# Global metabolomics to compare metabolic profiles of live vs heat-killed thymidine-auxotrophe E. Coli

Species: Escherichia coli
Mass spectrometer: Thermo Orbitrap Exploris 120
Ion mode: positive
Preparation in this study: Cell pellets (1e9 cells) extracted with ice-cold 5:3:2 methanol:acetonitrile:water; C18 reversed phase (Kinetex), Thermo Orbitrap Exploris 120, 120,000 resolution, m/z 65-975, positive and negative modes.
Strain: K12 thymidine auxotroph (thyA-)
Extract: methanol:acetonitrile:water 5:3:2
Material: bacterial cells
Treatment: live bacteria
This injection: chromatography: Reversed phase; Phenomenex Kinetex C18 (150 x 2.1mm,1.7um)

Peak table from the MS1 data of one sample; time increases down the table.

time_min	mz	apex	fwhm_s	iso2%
4.63	97.515	6.2e5	7	-
4.63	68.993	2.1e5	4	-
4.64	181.996	5.9e4	3	-
4.64	119.029	4.2e4	5	-
4.64	186.956	6.3e5	8	-
4.64	101.012	3.3e4	3	-
4.64	185.985	3.1e4	5	-
4.64	102.034	4.6e5	4	-
4.65	154.990	7.7e5	4	-
4.65	105.520	3.3e4	8	-
4.66	120.037	3.5e4	1	-
4.66	119.029	3.1e4	2	-
4.67	143.959	4.0e4	4	-
4.67	184.986	2.8e5	4	-
4.67	70.013	2.3e5	4	-
4.67	185.985	3.0e4	5	-
4.68	68.993	2.2e5	4	-
4.69	119.029	3.4e4	4	-
4.69	117.530	3.1e4	3	-
4.69	98.016	2.9e4	4	-
4.69	159.969	6.9e5	3	-
4.69	88.509	3.4e5	14	-
4.69	101.012	4.4e4	4	-
4.70	70.013	2.5e5	2	-
4.70	87.004	5.5e5	23	-
4.70	185.985	3.6e4	7	-
4.71	90.507	3.1e5	2	-
4.72	102.034	4.5e5	6	-
4.72	112.520	4.4e4	3	-
4.72	82.022	3.8e4	4	-
4.73	100.042	3.1e4	15	-
4.73	181.996	5.7e4	3	-
4.73	156.991	6.5e4	5	-
4.73	161.969	3.7e4	1	-
4.74	143.959	3.9e4	2	-
4.74	176.972	3.8e5	9	-
4.74	98.016	2.9e4	7	-
4.75	184.986	2.5e5	4	-
4.75	159.969	7.2e5	2	-
4.75	186.956	5.3e5	4	-
4.76	89.509	4.2e4	2	-
4.77	161.970	4.5e4	8	-
4.77	143.959	3.7e4	5	-
4.77	112.520	3.1e4	4	-
4.78	172.956	1.8e5	4	-
4.79	184.986	2.4e5	4	-
4.79	100.041	2.9e4	3	-
4.80	131.974	3.0e5	3	-
4.80	68.994	2.0e5	6	-
4.80	119.029	3.7e4	7	-
4.81	112.520	3.6e4	2	-
4.81	185.985	3.3e4	3	-
4.83	99.014	5.8e5	2	-
4.83	181.996	5.5e4	2	-
4.84	159.969	7.1e5	5	-
4.84	101.012	3.4e4	7	-
4.84	81.521	7.1e5	6	-
4.84	112.520	3.7e4	3	-
4.85	90.507	2.7e5	2	-
4.86	181.996	5.3e4	1	-
4.86	70.013	2.8e5	9	-
4.86	68.994	1.6e5	3	-
4.87	185.984	3.4e4	6	-
4.87	79.018	4.2e5	20	-
4.87	131.974	2.7e5	2	-
4.87	98.016	3.1e4	3	-
4.87	159.969	6.7e5	2	-
4.88	184.986	2.4e5	9	-
4.88	181.996	6.1e4	2	-
4.89	101.012	3.5e4	4	-
4.90	68.993	1.7e5	6	-
4.92	70.013	2.6e5	4	-
4.92	181.996	6.4e4	2	-
4.92	185.985	3.1e4	6	-
4.93	81.521	6.9e5	2	-
4.95	181.996	6.1e4	1	-
4.96	159.969	6.5e5	5	-
4.96	70.013	3.3e5	4	-
4.97	181.996	5.8e4	2	-
4.99	119.030	3.2e4	6	-
5.00	112.018	3.2e5	2	-
